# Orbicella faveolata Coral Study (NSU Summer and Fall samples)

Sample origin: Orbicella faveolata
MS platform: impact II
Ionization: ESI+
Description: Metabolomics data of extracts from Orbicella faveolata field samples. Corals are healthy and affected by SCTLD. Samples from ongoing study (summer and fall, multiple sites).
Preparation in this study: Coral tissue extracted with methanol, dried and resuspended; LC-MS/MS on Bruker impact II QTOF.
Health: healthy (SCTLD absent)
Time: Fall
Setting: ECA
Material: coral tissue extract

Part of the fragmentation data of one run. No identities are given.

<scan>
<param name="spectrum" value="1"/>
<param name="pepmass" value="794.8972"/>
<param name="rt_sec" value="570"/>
<m_z>86.096 131.117 249.123 277.118 293.148 362.207 390.202 404.180 407.229 501.234 779.394 786.385 793.377</m_z>
<abundance>59 21 71 100 3 19 47 15 38 7 11 29 25</abundance>
</scan>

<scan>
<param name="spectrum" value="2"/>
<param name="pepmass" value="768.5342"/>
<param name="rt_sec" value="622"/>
<m_z>376.259 393.286 398.242 582.859</m_z>
<abundance>60 24 100 3</abundance>
</scan>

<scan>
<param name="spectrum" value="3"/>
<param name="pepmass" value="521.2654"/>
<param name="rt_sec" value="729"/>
<m_z>86.096 104.107 120.966 184.073 479.188</m_z>
<abundance>6 4 3 100 12</abundance>
</scan>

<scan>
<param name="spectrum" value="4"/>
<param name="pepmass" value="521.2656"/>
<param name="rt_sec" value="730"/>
<m_z>86.096 184.073 479.186</m_z>
<abundance>5 100 15</abundance>
</scan>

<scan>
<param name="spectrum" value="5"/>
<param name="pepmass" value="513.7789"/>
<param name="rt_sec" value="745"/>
<m_z>86.096 104.107 132.102 274.955</m_z>
<abundance>4 100 22 3</abundance>
</scan>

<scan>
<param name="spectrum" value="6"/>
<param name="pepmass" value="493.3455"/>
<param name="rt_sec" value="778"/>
<m_z>104.107 116.107 125.000 184.073 196.074 213.069 313.274 493.345</m_z>
<abundance>51 34 6 100 7 4 4 8</abundance>
</scan>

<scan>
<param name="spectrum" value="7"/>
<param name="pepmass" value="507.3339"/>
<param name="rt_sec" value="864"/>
<m_z>86.096 104.107 125.000 184.073</m_z>
<abundance>11 100 11 38</abundance>
</scan>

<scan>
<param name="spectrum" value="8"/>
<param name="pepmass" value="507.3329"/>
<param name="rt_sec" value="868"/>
<m_z>86.096 104.107 125.000 184.073</m_z>
<abundance>12 100 11 37</abundance>
</scan>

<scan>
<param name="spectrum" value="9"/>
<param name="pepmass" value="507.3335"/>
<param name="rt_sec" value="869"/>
<m_z>86.096 104.107 124.999 184.073</m_z>
<abundance>11 100 11 38</abundance>
</scan>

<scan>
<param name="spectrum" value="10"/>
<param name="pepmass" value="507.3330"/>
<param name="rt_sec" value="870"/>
<m_z>86.096 104.106 124.999 184.073</m_z>
<abundance>11 100 11 39</abundance>
</scan>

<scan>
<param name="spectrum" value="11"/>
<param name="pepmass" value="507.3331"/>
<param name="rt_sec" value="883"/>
<m_z>104.107 125.000 184.073</m_z>
<abundance>100 12 37</abundance>
</scan>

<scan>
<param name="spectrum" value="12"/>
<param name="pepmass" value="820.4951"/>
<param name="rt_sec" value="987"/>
<m_z>184.073 277.180 341.304 351.216 617.477 635.490 818.600 820.496</m_z>
<abundance>100 26 4 4 11 2 3 21</abundance>
</scan>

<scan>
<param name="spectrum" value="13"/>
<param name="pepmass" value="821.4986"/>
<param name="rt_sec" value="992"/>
<m_z>137.059 184.073 249.185 277.180 341.305 351.216 364.212 617.477 635.488 802.486 821.500</m_z>
<abundance>3 100 5 47 8 8 4 21 5 4 18</abundance>
</scan>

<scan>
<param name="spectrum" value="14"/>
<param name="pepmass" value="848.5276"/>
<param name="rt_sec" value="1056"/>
<m_z>95.085 104.107 111.044 137.059 184.073 207.136 231.211 259.205 277.216 305.211 379.247 645.506 663.518 830.514 848.526</m_z>
<abundance>3 4 4 22 47 2 3 10 18 100 6 13 10 16 52</abundance>
</scan>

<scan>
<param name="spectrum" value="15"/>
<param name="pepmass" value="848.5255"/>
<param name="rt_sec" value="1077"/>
<m_z>104.107 111.043 137.060 149.133 184.073 231.211 259.206 277.216 305.212 341.305 379.249 645.511 663.521 830.520 846.573 848.529</m_z>
<abundance>11 5 29 3 71 4 9 19 100 14 5 16 11 15 10 55</abundance>
</scan>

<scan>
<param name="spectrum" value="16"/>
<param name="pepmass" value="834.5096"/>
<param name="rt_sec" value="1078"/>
<m_z>86.096 104.107 111.044 125.000 137.060 184.073 231.174 249.186 277.180 341.305 617.479 649.504 802.487 832.570 834.513</m_z>
<abundance>4 3 3 2 14 100 8 11 62 4 8 7 6 7 26</abundance>
</scan>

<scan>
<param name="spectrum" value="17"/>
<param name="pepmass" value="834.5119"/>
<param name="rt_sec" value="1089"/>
<m_z>86.096 104.107 111.044 137.059 138.063 184.073 203.179 231.174 249.184 277.179 341.304 351.216 364.212 617.477 649.504 802.484 832.573 834.512</m_z>
<abundance>2 3 3 22 2 80 5 10 20 100 6 4 6 12 12 10 6 43</abundance>
</scan>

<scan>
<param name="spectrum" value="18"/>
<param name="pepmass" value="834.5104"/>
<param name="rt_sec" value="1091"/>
<m_z>86.096 104.106 111.044 137.059 184.073 203.179 231.174 249.184 277.180 341.304 351.217 364.212 617.477 649.502 802.485 832.569 834.511</m_z>
<abundance>3 3 4 20 75 4 9 19 100 6 4 5 12 11 9 5 41</abundance>
</scan>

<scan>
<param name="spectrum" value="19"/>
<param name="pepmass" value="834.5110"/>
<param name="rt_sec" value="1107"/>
<m_z>104.106 184.073 249.184 277.180 617.477 649.503 802.484 832.572 834.510</m_z>
<abundance>4 100 8 44 6 5 4 7 19</abundance>
</scan>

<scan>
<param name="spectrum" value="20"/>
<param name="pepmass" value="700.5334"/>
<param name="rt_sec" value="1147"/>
<m_z>85.028 104.106 132.101 700.533</m_z>
<abundance>4 100 39 100</abundance>
</scan>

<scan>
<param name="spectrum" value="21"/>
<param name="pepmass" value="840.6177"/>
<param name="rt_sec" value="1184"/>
<m_z>104.106 132.101 184.073 838.629 840.617</m_z>
<abundance>12 4 100 13 24</abundance>
</scan>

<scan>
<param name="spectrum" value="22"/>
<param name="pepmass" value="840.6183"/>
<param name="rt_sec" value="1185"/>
<m_z>104.106 132.101 184.073 838.628 840.617</m_z>
<abundance>14 5 100 12 26</abundance>
</scan>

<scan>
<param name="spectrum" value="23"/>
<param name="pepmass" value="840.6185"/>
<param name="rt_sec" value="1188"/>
<m_z>86.096 104.106 132.101 184.072 838.628 840.617</m_z>
<abundance>3 17 6 100 13 35</abundance>
</scan>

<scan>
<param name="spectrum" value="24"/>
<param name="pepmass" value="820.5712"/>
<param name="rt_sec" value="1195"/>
<m_z>104.106 132.101 184.072 817.597 820.568</m_z>
<abundance>66 21 100 12 55</abundance>
</scan>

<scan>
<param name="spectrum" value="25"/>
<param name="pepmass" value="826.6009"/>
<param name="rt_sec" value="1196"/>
<m_z>86.096 104.106 132.101 184.072 823.635 824.640 826.599</m_z>
<abundance>5 30 11 100 6 6 49</abundance>
</scan>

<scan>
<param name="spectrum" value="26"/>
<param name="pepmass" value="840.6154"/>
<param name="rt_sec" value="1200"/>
<m_z>104.106 132.101 184.072 838.625 840.615</m_z>
<abundance>16 5 100 14 29</abundance>
</scan>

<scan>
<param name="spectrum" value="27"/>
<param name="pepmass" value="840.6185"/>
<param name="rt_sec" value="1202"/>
<m_z>86.096 104.106 132.101 184.072 838.627 840.615</m_z>
<abundance>4 13 5 100 13 25</abundance>
</scan>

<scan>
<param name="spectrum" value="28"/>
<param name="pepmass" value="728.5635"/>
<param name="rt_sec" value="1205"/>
<m_z>85.027 104.106 132.101 184.073 728.563</m_z>
<abundance>3 100 31 6 97</abundance>
</scan>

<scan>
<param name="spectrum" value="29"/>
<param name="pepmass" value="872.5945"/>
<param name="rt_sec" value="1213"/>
<m_z>104.106 132.101 178.106 533.253 544.361 593.273 872.595</m_z>
<abundance>62 21 3 22 3 42 100</abundance>
</scan>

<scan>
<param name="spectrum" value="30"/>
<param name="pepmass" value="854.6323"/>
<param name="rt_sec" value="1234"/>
<m_z>104.106 132.101 184.072 854.631</m_z>
<abundance>54 18 4 100</abundance>
</scan>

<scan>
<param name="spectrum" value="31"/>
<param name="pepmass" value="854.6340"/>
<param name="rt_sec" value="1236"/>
<m_z>104.106 132.101 184.073 854.630</m_z>
<abundance>49 19 3 100</abundance>
</scan>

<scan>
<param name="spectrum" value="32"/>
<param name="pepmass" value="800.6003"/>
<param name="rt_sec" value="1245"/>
<m_z>104.107 105.110 132.101 184.073 798.584 800.599</m_z>
<abundance>100 6 34 48 9 81</abundance>
</scan>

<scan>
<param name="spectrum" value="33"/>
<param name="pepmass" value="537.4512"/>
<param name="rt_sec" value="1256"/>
<m_z>111.044 137.059 161.098 277.179</m_z>
<abundance>12 73 5 100</abundance>
</scan>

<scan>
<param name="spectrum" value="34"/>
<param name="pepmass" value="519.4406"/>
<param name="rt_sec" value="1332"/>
<m_z>81.070 95.086 111.044 137.060 161.096 175.112 264.269 277.180</m_z>
<abundance>8 5 11 100 4 4 71 87</abundance>
</scan>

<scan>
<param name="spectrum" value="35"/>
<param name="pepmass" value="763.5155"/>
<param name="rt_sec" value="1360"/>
<m_z>101.071 184.074 763.519</m_z>
<abundance>85 100 3</abundance>
</scan>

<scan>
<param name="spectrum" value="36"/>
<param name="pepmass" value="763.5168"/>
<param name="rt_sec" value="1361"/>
<m_z>101.071 184.074 763.516</m_z>
<abundance>100 80 3</abundance>
</scan>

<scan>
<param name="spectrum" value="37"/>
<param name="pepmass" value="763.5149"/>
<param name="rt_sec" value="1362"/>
<m_z>101.071 124.999 184.074</m_z>
<abundance>100 3 76</abundance>
</scan>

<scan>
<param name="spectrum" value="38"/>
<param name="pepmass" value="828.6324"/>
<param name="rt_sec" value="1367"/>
<m_z>104.107 132.102 184.074 826.597 828.633</m_z>
<abundance>75 22 26 3 100</abundance>
</scan>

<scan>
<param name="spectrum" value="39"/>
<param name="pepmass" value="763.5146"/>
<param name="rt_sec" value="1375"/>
<m_z>101.071 125.000 184.074 760.598</m_z>
<abundance>34 3 100 2</abundance>
</scan>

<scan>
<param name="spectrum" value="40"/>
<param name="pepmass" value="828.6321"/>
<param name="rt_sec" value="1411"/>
<m_z>104.107 132.102 184.074 826.599 828.635</m_z>
<abundance>66 23 29 3 100</abundance>
</scan>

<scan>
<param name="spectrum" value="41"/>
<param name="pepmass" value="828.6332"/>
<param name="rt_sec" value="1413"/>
<m_z>104.107 132.102 184.074 826.598 828.635</m_z>
<abundance>76 27 40 4 100</abundance>
</scan>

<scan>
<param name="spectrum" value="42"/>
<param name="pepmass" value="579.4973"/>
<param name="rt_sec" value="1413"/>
<m_z>95.086 137.060 184.075 305.212</m_z>
<abundance>5 86 12 100</abundance>
</scan>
